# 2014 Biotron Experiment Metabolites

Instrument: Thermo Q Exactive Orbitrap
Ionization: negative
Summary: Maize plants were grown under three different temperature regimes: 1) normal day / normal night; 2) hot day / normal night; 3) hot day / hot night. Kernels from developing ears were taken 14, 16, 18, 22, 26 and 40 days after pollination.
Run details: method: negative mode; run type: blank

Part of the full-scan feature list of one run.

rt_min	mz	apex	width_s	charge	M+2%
17.08	155.0487	2.7e5	10	-	-
17.08	207.0550	2.7e5	6	-	-
17.08	107.9963	2.7e5	7	-	-
17.08	141.0456	2.5e5	9	-	-
17.08	170.0107	2.2e5	5	-	-
17.09	121.0237	4.7e5	9	-	-
17.09	159.0436	2.8e5	4	-	-
17.09	126.0220	2.7e5	4	-	-
17.09	155.0123	1.9e5	8	-	-
17.09	153.0329	5.2e5	7	-	-
17.10	112.0064	2.4e5	1	-	-
17.11	111.0198	9.6e5	9	-	-
17.11	133.9447	7.6e5	2	-	-
17.11	124.9443	4.9e5	3	-	-
17.11	109.9418	4.7e5	2	-	-
17.11	149.9396	3.9e5	1	-	-
17.11	119.9421	3.3e5	3	-	-
17.12	92.0250	1.1e7	2	-	-
17.12	131.0254	3.5e5	4	-	-
17.12	89.0140	1.1e7	18	-	-
17.12	88.0062	1.9e6	8	-	-
17.12	120.0330	3.0e5	6	-	-
17.13	117.0331	3.2e6	12	-	-
17.13	97.0039	1.3e6	4	-	-
17.13	102.0220	1.3e6	9	-	-
17.13	80.9162	1.0e6	8	-	-
17.13	78.0217	9.5e5	12	-	-
17.13	78.9182	9.3e5	8	-	-
17.13	104.0377	6.4e5	9	-	-
17.13	84.0085	4.8e5	9	-	-
17.13	87.0195	4.6e5	6	-	-
17.13	80.9743	3.4e5	4	-	-
17.13	82.0292	3.0e5	7	-	-
17.13	93.0453	2.7e5	9	-	-
17.13	85.0038	8.6e5	8	-	-
17.13	115.0511	3.5e5	4	-	-
17.13	122.0122	2.0e5	10	-	-
17.15	127.0176	1.6e6	4	-	-
17.15	153.0329	4.1e5	3	-	-
17.15	139.0301	2.5e5	17	-	-
17.15	134.0468	2.1e5	3	-	-
17.16	92.0250	8.3e6	3	-	-
17.16	112.0065	2.9e5	5	-	-
17.18	131.0252	2.4e5	2	-	-
17.18	153.0330	3.9e5	5	-	-
17.19	133.9448	6.4e5	1	-	-
17.21	92.0250	4.7e6	6	-	-
17.24	114.0097	2.5e6	2	-	-
17.29	90.0092	7.9e6	5	-	-
17.31	114.0097	3.0e6	9	-	-
17.31	142.0158	2.9e6	1	1	-
17.31	133.9447	1.7e6	1	-	-
17.31	166.0157	1.6e6	1	-	-
17.31	118.0159	1.2e6	1	-	-
17.31	144.0315	9.9e5	1	-	-
17.31	149.9395	7.6e5	1	-	-
17.31	132.0312	7.3e5	1	-	-
17.31	155.0236	6.6e5	1	-	-
17.31	159.0426	6.4e5	1	-	-
17.31	192.0316	6.3e5	1	-	-
17.31	169.0269	6.3e5	1	-	-
17.31	190.0158	6.3e5	1	-	-
17.31	183.0421	5.4e5	1	-	-
17.31	193.0267	5.4e5	1	-	-
17.31	131.0236	5.2e5	2	-	-
17.31	179.0237	4.8e5	1	-	-
17.31	160.0379	4.7e5	1	-	-
17.31	160.0263	4.5e5	1	-	-
17.31	135.0423	4.2e5	1	-	-
17.31	153.0330	4.1e5	4	-	-
17.31	178.0283	4.1e5	1	-	-
17.31	184.0377	3.7e5	1	-	-
17.31	108.0313	3.7e5	1	-	-
17.31	191.0362	3.5e5	1	-	-
17.31	136.0264	3.4e5	1	-	-
17.31	207.0422	3.3e5	1	-	-
17.31	139.9552	3.3e5	2	-	-
17.31	109.9419	3.2e5	1	-	-
17.31	123.9366	3.0e5	1	-	-
17.31	135.9369	3.0e5	1	-	-
17.31	108.9493	3.0e5	1	-	-
17.31	151.0175	2.9e5	1	-	-
17.31	171.0425	2.9e5	1	-	-
17.31	184.0262	2.8e5	1	-	-
17.31	107.9414	2.7e5	1	-	-
17.31	189.0204	2.7e5	2	-	-
17.31	181.0267	2.4e5	1	-	-
17.31	119.9420	2.4e5	1	-	-
17.31	182.0349	2.2e5	1	-	-
17.31	198.0531	2.2e5	2	-	-
17.31	139.0300	2.2e5	7	-	-
17.31	174.0532	2.1e5	2	-	-
17.31	158.0106	2.1e5	1	-	-
17.31	173.0577	2.0e5	1	-	-
17.31	162.0420	2.0e5	1	-	-
17.31	219.0422	1.9e5	2	-	-
17.32	153.0330	2.2e5	8	-	-
17.40	126.0098	3.3e5	4	-	-
17.44	90.0093	5.0e6	2	-	-
17.47	114.0097	1.9e6	6	-	-
17.47	108.0312	3.5e5	1	-	-
17.47	153.0329	2.2e5	3	-	-
17.47	169.0268	1.9e5	2	-	-
17.48	126.0098	3.5e5	4	-	-
